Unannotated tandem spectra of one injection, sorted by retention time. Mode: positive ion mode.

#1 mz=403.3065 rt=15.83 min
{121.0643, 0.03}; {136.0616, 0.76}; {171.1378, 1.00}

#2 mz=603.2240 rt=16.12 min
{482.2078, 0.03}; {484.1889, 0.05}; {499.2107, 0.29}; {527.2081, 0.19}; {603.2227, 1.00}

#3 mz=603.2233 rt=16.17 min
{471.2169, 0.04}; {484.1895, 0.04}; {498.2050, 0.30}; {527.2080, 0.19}; {603.2221, 1.00}

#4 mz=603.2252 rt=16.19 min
{444.2297, 0.03}; {482.2111, 0.04}; {484.1915, 0.04}; {499.2108, 0.32}; {520.2121, 0.04}; {527.2065, 0.24}; {603.2224, 1.00}

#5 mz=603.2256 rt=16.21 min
{471.2197, 0.04}; {482.2091, 0.04}; {484.1873, 0.04}; {498.2051, 0.33}; {527.2081, 0.23}; {603.2223, 1.00}

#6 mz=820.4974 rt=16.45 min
{184.0732, 1.00}; {277.1798, 0.17}; {341.3062, 0.03}; {617.4772, 0.08}; {818.5969, 0.05}; {820.4952, 0.14}

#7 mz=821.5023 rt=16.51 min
{86.0964, 0.04}; {137.0595, 0.12}; {184.0732, 1.00}; {231.1741, 0.05}; {249.1846, 0.10}; {277.1800, 0.35}; {341.3051, 0.05}; {617.4780, 0.05}; {635.4887, 0.04}; {802.4854, 0.07}

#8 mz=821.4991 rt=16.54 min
{184.0732, 1.00}; {277.1797, 0.27}; {351.2168, 0.04}; {617.4767, 0.11}; {821.4981, 0.09}

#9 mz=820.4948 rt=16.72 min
{184.0727, 1.00}; {277.1789, 0.11}; {617.4753, 0.05}; {818.5972, 0.04}

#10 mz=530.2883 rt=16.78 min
{91.0545, 0.09}; {103.0392, 0.17}; {389.2685, 0.59}; {515.2441, 1.00}

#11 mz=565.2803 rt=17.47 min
{420.2321, 0.03}; {476.2572, 0.06}; {503.2443, 0.12}; {521.2538, 0.08}; {563.2639, 0.10}; {565.2790, 1.00}

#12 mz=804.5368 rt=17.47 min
{184.0731, 1.00}; {185.0764, 0.04}; {804.5366, 0.11}

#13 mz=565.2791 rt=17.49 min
{121.1015, 0.04}; {420.2300, 0.03}; {477.2642, 0.07}; {503.2447, 0.13}; {521.2581, 0.06}; {563.2637, 0.14}; {565.2796, 1.00}

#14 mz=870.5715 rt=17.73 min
{104.1071, 0.67}; {132.1017, 0.24}; {184.0733, 0.19}; {533.2529, 0.02}; {870.5722, 1.00}

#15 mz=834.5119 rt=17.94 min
{86.0967, 0.05}; {137.0601, 0.13}; {184.0732, 1.00}; {231.1746, 0.06}; {249.1851, 0.13}; {277.1797, 0.65}; {617.4758, 0.07}; {649.5018, 0.08}; {802.4863, 0.08}; {834.5108, 0.26}

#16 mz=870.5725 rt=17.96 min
{104.1068, 0.70}; {132.1019, 0.25}; {184.0733, 0.13}; {870.5710, 1.00}

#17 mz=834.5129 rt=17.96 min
{86.0964, 0.04}; {125.0004, 0.03}; {137.0595, 0.16}; {184.0732, 1.00}; {203.1796, 0.04}; {231.1740, 0.06}; {249.1855, 0.15}; {277.1801, 0.66}; {617.4754, 0.07}; {649.5034, 0.08}; {802.4858, 0.07}; {834.5112, 0.28}

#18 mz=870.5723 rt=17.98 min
{104.1067, 0.70}; {132.1015, 0.27}; {184.0730, 0.14}; {533.2545, 0.02}; {870.5706, 1.00}

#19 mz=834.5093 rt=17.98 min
{86.0968, 0.04}; {111.0440, 0.04}; {137.0595, 0.19}; {184.0731, 1.00}; {203.1777, 0.03}; {231.1742, 0.09}; {249.1846, 0.17}; {277.1796, 0.83}; {341.3063, 0.06}; {617.4752, 0.12}; {649.5035, 0.10}; {802.4849, 0.09}; {832.5759, 0.05}; {834.5109, 0.36}

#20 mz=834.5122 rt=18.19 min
{111.0436, 0.03}; {137.0595, 0.22}; {184.0730, 0.72}; {203.1795, 0.04}; {231.1742, 0.10}; {249.1848, 0.19}; {277.1797, 1.00}; {341.3059, 0.05}; {617.4783, 0.12}; {649.5034, 0.11}; {802.4844, 0.11}; {834.5111, 0.45}

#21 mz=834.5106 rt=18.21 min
{104.1067, 0.04}; {111.0439, 0.04}; {124.9996, 0.03}; {137.0596, 0.22}; {184.0731, 0.87}; {203.1801, 0.04}; {231.1741, 0.10}; {249.1846, 0.20}; {277.1799, 1.00}; {341.3066, 0.04}; {351.2175, 0.04}; {617.4786, 0.10}; {649.5027, 0.10}; {802.4843, 0.09}; {834.5104, 0.41}

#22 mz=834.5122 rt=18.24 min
{111.0432, 0.04}; {137.0598, 0.20}; {184.0730, 1.00}; {203.1796, 0.03}; {231.1747, 0.10}; {249.1851, 0.18}; {277.1795, 1.00}; {341.3053, 0.07}; {617.4780, 0.14}; {649.5027, 0.13}; {802.4828, 0.10}; {834.5102, 0.45}

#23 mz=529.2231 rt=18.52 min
{91.0531, 0.05}; {103.0389, 0.08}; {389.2678, 0.21}; {456.2309, 0.23}; {529.2219, 1.00}

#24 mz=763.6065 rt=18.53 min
{86.0963, 0.04}; {124.9994, 0.03}; {184.0728, 1.00}; {185.0759, 0.03}; {393.2971, 0.12}

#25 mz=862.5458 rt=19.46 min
{104.1070, 0.07}; {137.0589, 0.17}; {184.0728, 0.44}; {277.2156, 0.20}; {305.2108, 1.00}; {441.2961, 0.25}; {645.5058, 0.11}; {677.5355, 0.10}; {830.5165, 0.09}; {862.5413, 0.47}

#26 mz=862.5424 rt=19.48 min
{104.1066, 0.07}; {137.0590, 0.19}; {184.0730, 0.46}; {277.2156, 0.16}; {305.2105, 1.00}; {441.2971, 0.27}; {645.5060, 0.13}; {677.5325, 0.10}; {830.5183, 0.10}; {842.6115, 0.05}; {860.6217, 0.06}; {862.5420, 0.49}

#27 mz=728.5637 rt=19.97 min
{85.0279, 0.04}; {104.1066, 1.00}; {132.1017, 0.28}; {184.0728, 0.07}; {728.5630, 0.90}

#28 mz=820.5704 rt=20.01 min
{104.1064, 1.00}; {132.1012, 0.34}; {184.0724, 0.77}; {817.5997, 0.12}; {820.5690, 0.86}

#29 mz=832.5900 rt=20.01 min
{104.1066, 0.49}; {132.1015, 0.33}; {184.0725, 0.64}; {276.1435, 0.08}; {348.1651, 0.08}; {472.3626, 0.04}; {626.4287, 0.08}; {666.4557, 0.07}; {706.4862, 0.05}; {832.5898, 1.00}

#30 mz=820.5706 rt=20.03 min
{104.1065, 1.00}; {132.1012, 0.33}; {184.0725, 0.85}; {817.5984, 0.16}; {820.5693, 0.91}

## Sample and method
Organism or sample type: Orbicella faveolata
MS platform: impact II
Preparation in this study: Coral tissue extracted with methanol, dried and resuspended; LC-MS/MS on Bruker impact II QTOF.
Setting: ECA
Material: coral tissue extract
Treatment: amoxicillin
Health: healthy (SCTLD absent)
Time: Fall
Data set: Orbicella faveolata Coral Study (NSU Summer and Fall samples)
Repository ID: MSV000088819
